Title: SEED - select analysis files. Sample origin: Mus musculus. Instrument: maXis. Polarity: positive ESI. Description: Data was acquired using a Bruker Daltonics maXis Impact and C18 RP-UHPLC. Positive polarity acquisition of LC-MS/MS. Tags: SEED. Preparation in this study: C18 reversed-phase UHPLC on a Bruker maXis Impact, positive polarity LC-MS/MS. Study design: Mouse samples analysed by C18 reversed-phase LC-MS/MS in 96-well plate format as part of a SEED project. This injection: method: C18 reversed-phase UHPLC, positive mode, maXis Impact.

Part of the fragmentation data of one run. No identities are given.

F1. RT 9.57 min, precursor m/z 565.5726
105.0733 52 / 120.9669 53 / 158.9659 70 / 159.1179 62 / 171.1164 47 / 173.1345 69 / 184.8898 63 / 187.1491 48
209.1343 53 / 226.9562 237 / 281.2974 136 / 282.2838 969 / 283.2869 125 / 299.3111 303 / 309.3320 114 / 310.3140 999
311.3205 269 / 327.3449 206 / 328.3450 84 / 562.3372 73 / 563.3801 171 / 565.5693 93

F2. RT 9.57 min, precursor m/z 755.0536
117.0934 999 / 175.1352 661

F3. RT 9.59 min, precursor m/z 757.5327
117.0923 69 / 157.1059 27 / 175.1360 97 / 233.1760 34 / 291.2226 43 / 737.5209 26 / 757.5314 999

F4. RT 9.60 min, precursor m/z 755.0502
87.0475 209 / 115.0781 247 / 117.0920 853 / 157.1058 224 / 175.1366 999 / 186.1278 289 / 215.1535 206 / 233.1798 443
389.2531 239

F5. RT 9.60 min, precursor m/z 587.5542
90.9768 14 / 157.1247 15 / 299.1443 15 / 565.3962 24 / 587.5576 999

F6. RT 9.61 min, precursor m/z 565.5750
90.9786 62 / 119.0877 52 / 135.1189 56 / 157.1042 64 / 158.9657 80 / 173.1339 72 / 223.1567 49 / 226.9566 99
281.3005 254 / 282.2841 999 / 283.2886 170 / 299.3093 422 / 300.3163 96 / 309.3297 120 / 310.3148 982 / 311.3171 177
327.3412 225 / 328.3459 53 / 476.3665 58 / 562.3383 54 / 563.3832 77 / 565.5751 109

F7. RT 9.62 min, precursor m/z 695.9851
87.0456 999 / 117.0930 84 / 145.0879 60 / 157.1201 39 / 175.1391 56 / 200.1238 45 / 203.1310 201 / 216.9256 52
233.1800 60 / 261.1755 52 / 359.2089 38 / 417.2547 49 / 675.4572 139 / 675.9689 59 / 693.4802 40

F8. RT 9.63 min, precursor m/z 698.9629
87.0453 274 / 88.0486 16 / 145.0895 28 / 158.9663 18 / 200.1207 32 / 203.1310 44 / 258.1641 14 / 261.1733 42
417.2505 28 / 475.2907 24 / 533.3379 18 / 675.4637 59 / 675.9575 40 / 676.4562 16 / 698.9638 999

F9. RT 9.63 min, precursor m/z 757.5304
87.0472 64 / 157.1021 34 / 175.1377 93 / 186.1252 53 / 226.9589 39 / 233.1800 57 / 331.2143 28 / 389.2511 36
447.2962 39 / 505.3469 49 / 563.3833 42 / 757.5363 999

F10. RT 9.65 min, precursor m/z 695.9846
81.0336 33 / 87.0455 999 / 88.0488 40 / 117.0943 99 / 145.0875 104 / 175.1355 43 / 200.1265 64 / 203.1305 280
204.1378 42 / 255.1602 38 / 261.1714 109 / 319.2203 62 / 341.1995 85 / 417.2538 56 / 418.2557 33 / 533.3369 65
591.3883 35 / 646.4373 31 / 649.4268 32 / 675.4578 171 / 675.9711 73 / 676.4611 41

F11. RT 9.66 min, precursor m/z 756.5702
117.0924 14 / 186.1263 5 / 226.9531 6 / 233.1784 8 / 447.2991 7 / 502.3449 6 / 621.4274 6 / 679.4713 7
756.5720 999

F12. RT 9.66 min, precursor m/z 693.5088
81.0321 53 / 87.0453 999 / 88.0476 32 / 117.0934 128 / 145.0862 61 / 157.1260 51 / 158.9659 32 / 175.1334 53
200.1235 64 / 203.1304 238 / 233.1804 107 / 261.1742 108 / 319.2195 38 / 341.1915 53 / 359.2191 36 / 417.2511 56
457.2827 33 / 475.2998 71 / 533.3427 39 / 649.4218 63 / 675.4580 41 / 691.4719 109
